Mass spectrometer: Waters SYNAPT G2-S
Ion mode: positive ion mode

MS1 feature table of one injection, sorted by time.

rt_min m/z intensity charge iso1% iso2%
17.87 473.826 6.9e2 - - -
17.87 351.196 5.2e2 - - -
17.88 434.241 5.3e2 - - -
17.89 550.335 5.8e2 - - -
17.89 338.969 1.0e3 - - -
17.89 563.353 6.1e2 - - -
17.93 463.249 5.1e2 - - -
17.95 388.254 5.1e2 - - -
17.95 564.346 5.0e2 - - -
17.98 279.095 5.1e2 - - -
17.99 374.256 6.7e2 - - -
18.00 550.328 5.2e2 1 55 -
18.02 351.196 5.9e2 - - -
18.03 395.763 8.6e2 - - -
18.03 373.257 4.9e2 - - -
18.04 332.228 6.6e2 - - -
18.05 550.337 5.0e2 - - -
18.06 372.757 8.0e2 - - -
18.12 478.267 5.1e2 - - -
18.12 563.348 9.6e2 1 42 18
18.13 473.325 1.1e3 - - -
18.14 374.259 5.1e2 - - -
18.15 489.409 1.1e3 - - -
18.23 550.333 6.2e2 1 23 -
18.23 268.300 5.4e2 - - -
18.24 279.095 6.8e2 - - -
18.24 309.327 5.7e2 1 32 -
18.29 281.052 4.8e2 - - -
18.30 374.257 5.4e2 1 11 -
18.30 332.228 5.5e2 - - -
18.30 473.825 4.9e2 - - -
18.32 814.263 5.3e2 - - -
18.32 241.237 9.4e2 1 15 -
18.33 381.287 1.2e3 - - -
18.33 365.278 5.7e2 - - -
18.34 343.297 2.6e3 - - -
18.34 240.233 7.3e3 - - -
18.36 344.301 6.4e2 - - -
18.36 373.258 5.4e2 - - -
18.36 285.338 8.8e2 - - -
18.38 158.013 7.2e2 - - -
18.38 346.312 5.0e2 - - -
18.40 489.410 1.4e3 - - -
18.40 351.197 4.8e2 1 37 -
18.46 381.289 6.8e2 - - -
18.48 372.759 5.5e2 - - -
18.50 309.329 6.3e2 - - -
18.50 395.763 6.2e2 - - -
18.53 450.345 9.2e2 - - -
18.53 834.171 8.6e2 1 29 -
18.54 432.254 1.4e3 - - -
18.54 268.303 4.9e2 - - -
18.55 425.076 5.5e2 - - -
18.58 372.757 8.7e2 - - -
18.62 563.348 6.8e2 1 16 -
18.62 373.257 5.9e2 - - -
18.62 473.827 5.6e2 - - -
18.65 268.302 6.4e2 - - -
18.65 490.414 5.3e2 - - -
18.68 111.093 4.8e2 - - -
18.69 294.255 2.0e3 1 21 -
18.71 434.241 5.0e2 - - -
18.73 285.338 6.0e2 - - -
18.74 454.438 4.7e2 - - -
18.74 450.345 7.9e2 - - -
18.78 358.122 1.0e3 1 22 -
18.78 489.415 9.8e2 - - -
18.80 268.300 5.1e2 - - -
18.80 473.829 5.0e2 - - -
18.80 450.342 4.8e2 - - -
18.81 414.359 7.2e2 - - -
18.83 268.300 4.8e2 - - -
18.87 450.820 5.6e2 - - -
18.89 395.763 5.8e2 - - -
18.89 425.076 5.1e2 - - -
18.95 351.196 5.5e2 - - -
18.95 490.413 5.2e2 - - -
18.96 272.260 8.2e2 - - -
18.97 473.324 1.1e3 - - -
19.00 410.291 5.4e2 - - -
19.00 454.438 4.9e2 - - -
19.01 372.760 5.2e2 - - -
19.01 563.353 5.1e2 - - -
19.02 434.244 5.4e2 - - -
19.04 268.301 6.9e2 - - -
19.06 490.411 5.5e2 - - -
19.07 551.387 5.4e2 - - -
19.07 563.350 6.5e2 1 50 -
19.08 473.826 7.0e2 - - -
19.09 848.184 5.8e2 - - -
19.11 333.337 4.8e2 - - -
19.11 414.359 1.1e3 - - -
19.12 848.188 8.3e2 1 26 -
19.13 372.758 4.8e2 - - -
19.13 395.763 4.8e2 - - -
19.23 463.249 5.5e2 - - -
19.25 473.826 5.5e2 2 46 -
19.25 395.264 5.9e2 - - -
19.28 372.757 7.2e2 - - -
19.28 425.077 7.1e2 - - -
19.29 563.349 5.8e2 - - -
19.29 195.187 5.0e2 - - -
19.32 281.052 4.8e2 - - -
19.33 309.327 7.9e2 - - -
19.33 434.241 5.8e2 - - -
19.34 341.094 2.3e3 - - -
19.34 495.230 8.0e3 1 25 8
19.34 517.212 1.5e3 1 16 -
19.35 279.094 5.6e2 - - -
19.40 304.301 7.6e3 1 23 -
19.40 544.306 5.2e2 - - -
19.42 463.248 5.0e2 - - -
19.42 351.196 5.6e2 - - -
19.48 473.826 4.7e2 - - -
19.49 395.263 8.6e2 - - -
19.50 410.293 5.2e2 2 37 -
19.50 434.244 5.4e2 - - -
19.52 842.293 1.5e3 1 33 12
19.54 467.124 4.8e2 - - -
19.55 371.102 5.2e2 - - -
19.57 425.078 7.5e2 - - -
19.57 346.311 5.6e2 1 22 -
19.64 158.013 5.5e2 - - -
19.71 309.328 6.6e2 - - -
19.71 337.359 5.0e2 - - -
19.72 451.320 4.8e2 - - -
19.73 335.343 1.3e3 - - -
19.73 770.129 1.1e3 - - -
19.73 791.107 5.3e2 - - -
19.73 473.325 1.4e3 - - -
19.73 372.756 5.5e2 - - -
19.73 444.350 4.9e2 - - -
19.74 463.248 7.3e2 1 31 -
19.74 507.320 5.6e2 - - -
19.74 285.335 9.3e2 - - -
19.77 806.071 1.2e3 1 39 -
19.77 410.290 6.0e2 - - -
19.77 434.241 5.6e2 - - -
19.77 407.222 5.5e2 - - -
19.77 633.388 5.4e2 1 61 -
19.77 309.327 7.4e2 - - -
19.77 478.265 5.2e2 - - -
19.77 403.539 1.3e3 - - -
19.78 473.827 7.5e2 2 46 -
19.78 433.257 5.4e2 1 40 -
19.78 768.124 2.3e4 1 22 -
19.79 471.321 6.9e2 - - -
19.81 770.124 1.8e3 - - -
19.81 489.409 1.6e3 1 39 -
19.82 467.125 4.8e2 - - -
19.82 787.098 5.4e2 1 23 -
19.83 790.105 1.9e3 - - -
19.83 853.148 1.3e3 1 28 -
19.87 806.079 7.6e2 - - -
19.89 854.151 7.0e2 - - -
19.89 471.322 6.8e2 - - -
19.89 490.413 5.9e2 - - -
19.89 445.549 5.6e2 - - -
19.89 852.145 5.0e3 - - -
19.89 519.321 5.1e2 - - -
19.90 371.102 4.9e2 - - -
19.90 230.249 1.2e3 - - -
19.90 454.439 4.9e2 - - -
19.91 633.397 5.3e2 - - -
19.91 433.258 4.9e2 1 32 -
19.91 477.264 1.8e3 - - -
19.91 452.321 5.2e2 - - -
19.91 770.129 9.9e2 - - -
19.92 410.291 5.0e2 - - -
19.92 812.135 7.9e2 - - -
19.92 633.390 5.6e2 1 42 -
19.94 832.116 8.1e2 - - -
19.94 351.196 8.4e2 - - -
19.95 448.219 8.8e2 1 27 -
19.95 489.245 6.7e2 - - -
19.99 478.267 6.7e2 1 37 -
20.01 832.122 7.3e2 - - -
20.01 474.268 5.4e2 - - -
20.01 424.544 5.7e2 2 38 -
20.01 790.108 5.2e2 - - -
20.02 810.135 8.4e3 1 22 8
20.02 268.265 6.1e3 1 15 -
20.02 371.328 3.2e3 1 31 -
20.02 473.267 1.8e3 - - -
20.02 848.083 5.2e2 1 30 -
20.02 770.130 5.2e2 - - -
20.02 111.092 5.0e2 - - -
20.06 279.094 4.9e2 - - -
20.13 551.387 5.0e2 - - -
20.14 285.333 5.8e2 - - -
20.15 434.241 5.8e2 - - -
20.16 399.252 1.3e3 - - -
20.17 309.328 7.2e2 - - -
20.18 170.129 4.8e2 - - -
20.20 292.229 5.9e2 1 30 -
20.21 399.252 1.1e3 1 24 -
20.21 880.178 7.6e2 - - -
20.23 434.237 5.6e2 - - -
20.24 332.333 4.1e4 - - -
20.25 268.300 6.1e2 - - -
